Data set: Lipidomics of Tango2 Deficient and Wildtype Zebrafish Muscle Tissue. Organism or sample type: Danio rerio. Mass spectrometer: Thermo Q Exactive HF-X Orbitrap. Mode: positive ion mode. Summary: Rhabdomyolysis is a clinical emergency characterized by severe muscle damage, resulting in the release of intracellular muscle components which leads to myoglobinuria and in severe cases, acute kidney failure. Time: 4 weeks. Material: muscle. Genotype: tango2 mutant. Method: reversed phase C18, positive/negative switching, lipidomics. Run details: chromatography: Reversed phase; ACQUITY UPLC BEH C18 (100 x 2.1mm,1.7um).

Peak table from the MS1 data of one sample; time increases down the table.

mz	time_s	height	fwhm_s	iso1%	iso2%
661.6156	767	1.1e6	8	-	-
798.6846	767	9.4e5	18	-	-
769.7805	767	7.9e5	34	-	-
1046.7721	767	5.5e5	10	-	-
383.3162	768	2.3e6	8	-	-
908.7926	768	2.1e6	6	57	-
225.0432	768	1.8e6	8	-	-
682.5996	768	1.8e6	21	-	-
299.0623	768	1.3e6	10	-	-
497.3841	768	7.2e5	10	-	-
708.6102	768	5.8e5	13	-	-
687.5556	768	4.8e5	10	-	-
684.6512	770	2.8e6	8	52	-
690.6603	770	1.0e6	8	-	-
634.6147	770	1.0e6	7	-	-
707.6309	770	6.9e5	91	-	-
341.0184	770	5.1e5	8	-	-
879.7450	770	5.1e5	26	-	-
840.5710	770	4.9e5	18	-	-
794.6881	771	5.9e6	7	55	16
818.7114	771	3.3e6	11	48	26
632.6347	771	2.4e6	7	38	-
666.6380	771	9.4e5	11	-	-
1000.7732	771	9.2e5	6	-	-
823.8298	771	5.5e5	16	-	-
1121.0445	771	4.6e5	13	-	-
832.6799	772	9.1e6	7	52	55
812.6986	772	8.9e6	6	48	15
817.6540	772	7.7e6	6	58	-
593.4575	772	6.9e6	6	42	-
909.6383	772	6.3e6	7	63	25
595.4731	772	5.9e6	7	42	-
871.6818	772	5.4e6	6	68	22
511.4000	772	4.8e6	6	30	-
944.7352	772	3.0e6	6	64	-
801.6833	772	2.7e6	8	46	-
974.7581	772	2.6e6	7	72	-
877.6904	772	2.6e6	6	65	-
836.6782	772	2.5e6	10	-	-
833.6291	772	2.0e6	6	-	-
777.6612	772	1.6e6	6	-	-
675.5926	772	1.5e6	6	-	-
824.7005	772	7.8e5	8	56	-
571.4731	772	6.5e5	7	-	-
865.6955	772	6.1e5	10	-	-
827.7846	772	5.4e5	6	-	-
683.6585	772	4.9e5	16	-	-
917.7154	772	4.6e5	14	-	-
858.6957	774	9.3e6	7	58	18
938.7248	774	2.9e6	6	54	-
648.6521	774	8.6e5	16	-	-
694.6710	774	7.9e5	11	-	-
1642.1688	774	5.9e5	34	-	-
822.8275	774	5.5e5	6	-	-
988.7394	775	2.1e6	7	64	-
880.7551	775	9.4e5	14	59	-
817.7162	777	3.8e6	7	-	-
876.7084	777	1.8e6	20	57	-
995.9094	777	1.2e6	10	81	-
269.2268	777	1.2e6	6	-	-
650.6448	778	2.6e6	11	41	20
624.6301	778	2.6e6	7	50	-
884.7111	778	2.3e6	7	60	-
606.6192	778	1.5e6	7	-	-
801.8063	778	1.3e6	9	69	-
700.6792	778	1.3e6	6	69	-
783.7967	778	9.9e5	10	49	-
813.8062	778	4.9e5	11	-	-
829.7178	779	7.9e6	9	57	16
668.6560	779	6.4e6	7	51	-
676.6612	779	3.5e6	7	50	-
621.6302	779	2.0e6	7	-	-
706.6721	779	1.8e6	7	-	-
674.6652	779	1.7e6	7	60	-
1263.1913	779	1.1e6	24	104	53
690.6374	779	9.7e5	6	-	-
785.8111	779	4.7e5	17	-	-
897.6971	781	1.5e6	7	-	-
712.6819	781	1.1e6	11	52	-
970.7516	781	9.6e5	7	-	-
618.6192	782	7.9e6	7	41	-
919.6799	782	4.3e6	7	71	22
642.6383	782	3.4e6	7	46	23
935.6534	782	2.0e6	7	74	-
619.4728	782	1.7e6	7	-	-
851.6986	782	9.2e5	14	-	-
898.7284	784	9.0e6	7	60	19
964.7418	784	2.1e6	10	74	-
637.6315	784	6.9e5	6	-	-
630.6179	784	6.1e5	6	-	-
912.7660	784	4.8e5	6	-	-
251.0471	784	4.8e5	19	-	-
634.6511	784	4.7e5	6	-	-
1014.7558	785	4.9e6	7	76	32
731.7645	785	3.7e6	7	53	-
698.6659	785	1.9e6	11	54	-
648.6280	785	1.8e6	6	-	-
631.5866	785	1.5e6	8	-	-
633.5826	785	1.2e6	10	41	-
543.4418	785	6.9e5	13	-	-
705.6771	785	5.1e5	16	-	-
607.5666	787	4.6e6	11	48	-
647.5595	787	2.3e6	10	42	-
341.3052	787	1.5e6	10	-	-
850.6926	787	1.3e6	14	-	-
748.7913	787	1.1e6	6	-	-
1208.3323	787	6.4e5	76	-	-
808.7025	787	5.8e5	11	-	-
359.0287	787	5.4e5	35	-	-
567.4416	787	5.1e5	10	-	-
1943.5267	787	5.1e5	65	-	-
684.6139	788	9.0e6	13	-	-
467.4099	788	5.0e6	8	32	-
689.5700	788	3.1e6	10	43	-
439.3784	788	2.8e6	10	29	-
1102.8213	788	2.7e6	5	85	-
924.7413	788	1.3e6	7	-	-
878.7114	788	1.2e6	10	-	-
1004.9612	788	1.2e6	48	-	-
740.6406	788	6.5e5	10	-	-
1070.9743	788	6.1e5	10	-	-
827.8215	788	5.8e5	18	-	-
570.4602	788	5.7e5	10	-	-
946.7495	789	7.1e6	7	58	20
879.7049	789	6.5e6	7	58	-
932.7728	789	2.0e6	6	75	-
705.5452	789	9.7e5	10	-	-
786.7434	789	6.9e5	87	-	-
814.6786	789	6.5e5	20	-	-
883.8841	789	6.4e5	7	-	-
615.4989	789	6.0e5	34	-	-
965.9175	789	5.8e5	76	-	-
233.0899	789	5.6e5	86	-	-
268.9787	789	5.2e5	54	-	-
1246.1630	789	5.0e5	18	-	-
566.9131	789	4.9e5	35	-	-
978.9436	791	1.9e6	21	73	39
225.0430	791	1.3e6	8	-	-
869.7498	791	1.3e6	6	-	-
853.6888	791	8.6e5	7	-	-
902.7238	791	7.5e5	24	-	-
921.7395	791	7.4e5	6	-	-
802.7393	791	6.0e5	52	-	-
203.0981	791	5.1e5	69	-	-
1056.9905	791	4.9e5	13	-	-
1005.4283	791	4.7e5	16	-	-
796.7033	792	2.5e6	7	41	-
495.4050	792	1.8e6	7	-	-
801.6553	792	1.0e6	7	-	-
645.4890	792	8.7e5	6	-	-
812.6750	792	7.5e5	13	-	-
906.8473	794	4.6e6	7	67	-
690.6769	794	2.1e6	7	-	-
638.6461	794	2.0e6	7	48	-
658.6527	794	1.9e6	7	-	-
411.3471	794	1.4e6	20	-	-
710.6304	794	1.4e6	11	47	-
826.6910	794	1.4e6	11	-	-
995.7117	794	6.7e5	7	-	-
735.5737	794	5.2e5	24	-	-
527.8579	794	4.9e5	11	-	-
699.5967	795	7.6e6	7	48	-
1040.7717	795	7.2e6	7	80	27
843.7334	795	5.8e6	6	65	-
682.6725	795	3.8e6	11	48	-
990.7559	795	3.3e6	9	74	26
593.4576	795	2.9e6	11	41	-
720.6870	795	2.9e6	7	-	-
383.3313	795	2.8e6	18	-	-
732.6175	795	1.8e6	7	-	-
760.8643	795	1.8e6	6	-	-
695.5035	795	1.3e6	7	-	-
760.6754	795	1.2e6	13	-	-
813.8433	795	1.2e6	10	-	-
841.8370	795	1.1e6	20	69	-
664.6617	795	1.1e6	13	-	-
620.6357	795	9.7e5	8	-	-
715.5882	795	6.7e5	10	-	-
304.3002	795	6.1e5	69	-	-
550.4918	795	5.2e5	18	-	-
647.4233	795	5.2e5	21	-	-
940.7397	796	6.4e6	13	68	-
936.8256	796	1.4e6	6	-	-
945.6951	796	1.4e6	13	57	-
736.6457	796	1.1e6	10	71	-
811.8267	796	9.9e5	25	-	-
961.6695	796	7.7e5	10	-	-
493.4259	796	4.7e5	11	-	-
656.6538	798	6.2e6	7	45	-
672.6271	798	2.8e6	7	-	-
650.6445	798	2.4e6	7	-	-
264.2690	798	2.1e6	7	-	-
614.6243	798	1.5e6	6	-	-
1002.7892	798	1.4e6	6	-	-
621.5822	798	7.0e5	20	-	-
391.2847	798	5.5e5	75	-	-
1028.8064	799	9.7e5	6	-	-
668.6554	799	8.0e5	6	-	-
852.7088	801	9.0e6	7	55	-
712.6819	801	3.9e6	6	47	-
972.7697	801	2.3e6	16	66	25
857.6640	801	2.3e6	9	69	-
662.6465	801	1.5e6	7	-	-
694.6712	801	1.5e6	6	-	-
557.4578	801	1.2e6	16	-	-
873.6423	801	1.0e6	6	-	-
583.4727	801	7.6e5	11	-	-
762.6612	801	7.6e5	11	-	-
580.5386	801	7.5e5	24	-	-
589.5181	801	7.2e5	6	-	-
1030.9767	801	6.5e5	68	-	-
772.7281	801	5.2e5	17	-	-
599.5042	802	6.6e6	9	44	-
869.6645	802	5.9e6	9	55	-
886.7270	802	5.8e6	7	59	-
573.4885	802	3.6e6	7	36	-
843.6486	802	3.0e6	7	61	-
885.6388	802	2.9e6	9	60	-
565.4260	802	2.6e6	6	40	-
860.7108	802	2.3e6	7	65	33
914.7229	802	2.2e6	7	-	-
847.6824	802	1.9e6	9	-	-
569.4571	802	1.7e6	17	-	-
859.6230	802	1.4e6	6	-	-
920.7370	802	1.3e6	9	56	-
543.4419	802	1.0e6	7	-	-
481.4257	802	5.2e5	11	-	-
921.6950	803	4.3e6	14	63	-
937.6694	803	2.2e6	7	65	-
908.7920	803	1.3e6	6	-	-
698.6297	803	1.1e6	13	-	-
913.7464	803	5.7e5	10	-	-
865.8754	803	5.5e5	11	-	-
486.8237	803	5.1e5	13	-	-
300.2899	803	5.0e5	77	-	-
1282.3511	803	4.7e5	20	-	-
828.6909	805	8.2e5	9	-	-
619.4725	805	8.0e5	13	-	-
788.6781	805	6.0e5	14	-	-
419.3158	805	5.3e5	20	-	-
387.3455	805	5.1e5	11	-	-
349.1320	805	5.0e5	8	-	-
878.7241	806	5.5e6	17	59	21
971.7114	806	3.3e6	7	66	-
1016.7710	806	2.9e6	7	70	-
987.6852	806	2.0e6	6	76	-
883.6795	806	1.7e6	15	55	-
843.8535	806	1.6e6	8	55	-
750.6619	806	1.4e6	14	-	-
847.7761	806	1.2e6	15	72	-
724.6458	806	1.1e6	11	57	-
899.6541	806	6.3e5	10	-	-
704.6922	808	3.7e6	7	42	-
545.4571	808	2.9e6	11	41	-
536.4382	808	2.5e6	13	47	-
1121.0437	808	1.9e6	18	82	39
825.8436	808	1.0e6	14	-	-
728.7090	808	8.7e5	8	-	-
444.3750	808	5.9e5	8	-	-
1126.0017	808	4.8e5	7	-	-
696.6868	809	5.2e6	7	54	-
652.6607	809	5.0e6	6	42	-
634.6503	809	2.7e6	7	-	-
678.6762	809	2.2e6	7	48	-
855.7054	809	2.0e6	7	75	-
717.6197	809	1.5e6	8	-	-
702.6944	809	1.5e6	6	-	-
744.6832	809	1.1e6	8	-	-
829.6911	809	1.0e6	11	-	-
666.6603	809	9.0e5	66	-	-
751.6645	811	6.9e5	11	-	-
304.2999	811	4.6e5	10	-	-
881.7217	812	4.6e6	10	-	-
845.6632	812	4.0e6	11	57	22
940.7392	812	3.9e6	7	63	-
814.6926	812	2.5e6	14	61	-
926.7606	812	2.2e6	7	60	-
218.8602	812	1.1e6	34	-	-
896.7385	812	1.1e6	10	-	-
648.6496	812	9.0e5	31	-	-
1943.5245	812	6.9e5	11	-	-
523.8651	812	6.9e5	98	-	-
273.1212	812	6.6e5	93	-	-
755.6175	812	5.6e5	8	-	-
359.0288	812	4.8e5	8	-	-
947.7107	813	3.2e6	7	62	-
567.4412	813	3.1e6	5	-	-
646.6532	813	3.1e6	5	-	-
1514.6205	813	1.9e6	165	-	-
1131.8568	813	1.7e6	6	-	-
861.6371	813	1.6e6	11	60	-
823.6823	813	1.6e6	13	62	-
1072.0029	813	5.4e5	12	-	-
647.5039	815	5.6e6	7	51	-
997.7262	815	5.0e6	7	69	-
773.8112	815	4.3e6	7	52	-
1013.7014	815	3.1e6	7	83	-
676.6607	815	2.7e6	7	-	-
726.6972	815	2.0e6	6	56	-
695.5037	815	1.2e6	10	50	-
645.4890	815	1.2e6	11	-	-
776.6774	815	1.2e6	12	53	-
790.8387	815	1.1e6	6	-	-
591.4985	815	6.7e5	29	-	-
925.9323	815	6.6e5	19	-	-
559.4725	816	4.7e6	8	43	-
874.7278	816	3.6e6	6	-	-
1042.7867	816	2.6e6	7	75	-
875.6546	816	1.8e6	13	65	-
843.7090	816	1.5e6	14	50	-
910.7508	816	9.9e5	8	-	-
928.7398	816	7.9e5	14	-	-
280.0970	816	6.4e5	87	-	-
859.6790	817	4.9e6	11	54	19
1548.3898	817	3.8e6	7	108	64
717.6005	817	2.9e6	8	38	-
837.6975	817	2.6e6	8	60	-
635.5978	817	1.3e6	14	55	-
661.6143	817	9.8e5	18	-	-
468.4130	817	9.5e5	10	-	-
712.6454	819	6.9e6	10	55	14
934.8794	819	6.3e6	6	62	-
948.7648	819	5.9e6	7	60	22
882.7209	819	3.1e6	4	37	-
439.3785	819	2.8e6	11	26	-
1018.7840	819	9.7e5	22	79	-
933.7666	819	7.7e5	11	-	-
993.9621	819	5.9e5	21	-	-
849.6977	820	6.1e6	7	70	-
887.6539	820	5.7e6	8	53	22
788.8953	820	5.1e6	7	62	-
922.7493	820	3.1e6	7	46	-
904.7397	820	2.8e6	19	57	-
828.7087	820	2.8e6	21	73	-
934.7892	820	1.6e6	7	61	-
883.8841	820	1.4e6	14	43	-
617.5143	820	1.2e6	29	-	-
802.6926	820	1.1e6	22	53	-
898.7838	820	9.2e5	10	-	-
834.6019	820	6.7e5	8	-	-
890.7795	820	6.2e5	10	-	-
696.6498	820	6.1e5	11	-	-
321.0806	820	6.1e5	28	-	-
411.3471	820	5.9e5	12	-	-
916.7399	822	8.2e6	6	65	-
585.4884	822	4.2e6	10	40	-
885.6948	822	4.2e6	12	64	20
738.6615	822	4.0e6	10	49	-
1250.1372	822	3.9e6	7	97	-
869.7310	822	2.9e6	10	-	-
863.7124	822	2.1e6	12	-	-
901.6696	822	2.0e6	11	59	-
718.7083	822	1.6e6	6	-	-
743.6177	822	1.1e6	11	-	-
853.8732	822	1.0e6	26	-	-
833.6640	822	7.3e5	11	-	-
937.7699	822	5.9e5	7	-	-
538.4919	822	4.9e5	32	-	-
710.7027	823	3.6e6	7	51	-
1030.8211	823	2.4e6	7	68	-
945.7731	823	2.0e6	7	57	-
666.6794	823	1.9e6	7	-	-
855.8885	823	1.3e6	11	64	-
692.6919	823	1.2e6	6	-	-
871.7622	823	1.1e6	6	80	-
531.4079	823	5.1e5	11	-	-
1056.8364	824	2.3e6	6	71	-
1222.1050	824	1.4e6	10	83	-
1097.0221	824	7.7e5	15	-	-
494.4289	824	6.7e5	11	-	-
580.5385	824	6.5e5	6	-	-
764.6769	826	5.2e6	11	60	-
726.6609	826	2.3e6	14	-	-
769.6330	826	1.9e6	11	51	-
954.7561	826	1.4e6	11	82	-
1515.6239	826	8.0e5	97	-	-
969.8875	826	5.8e5	14	-	-
816.7082	827	7.5e6	16	62	-
660.6658	827	5.5e6	6	50	-
939.6850	827	5.5e6	8	66	-
902.7318	827	3.3e6	7	-	-
974.7818	827	2.4e6	10	76	-
907.7394	827	2.3e6	8	55	-
821.6638	827	2.0e6	16	67	-
649.6132	827	1.2e6	18	-	-
980.7714	827	1.2e6	11	-	-
936.7638	827	9.5e5	8	-	-
960.8018	827	9.1e5	7	-	-
731.6162	827	8.4e5	8	-	-
561.9178	827	7.0e5	100	-	-
1653.4460	827	5.9e5	88	-	-
790.6927	829	4.5e6	11	59	-
740.7126	829	4.1e6	7	59	-
619.4725	829	3.4e6	7	41	-
961.8181	829	2.1e6	5	-	-
690.6768	829	1.5e6	5	-	-
974.7290	829	1.5e6	7	-	-
722.7018	829	1.4e6	5	-	-
914.7589	829	1.4e6	8	-	-
989.7014	829	1.3e6	7	70	-
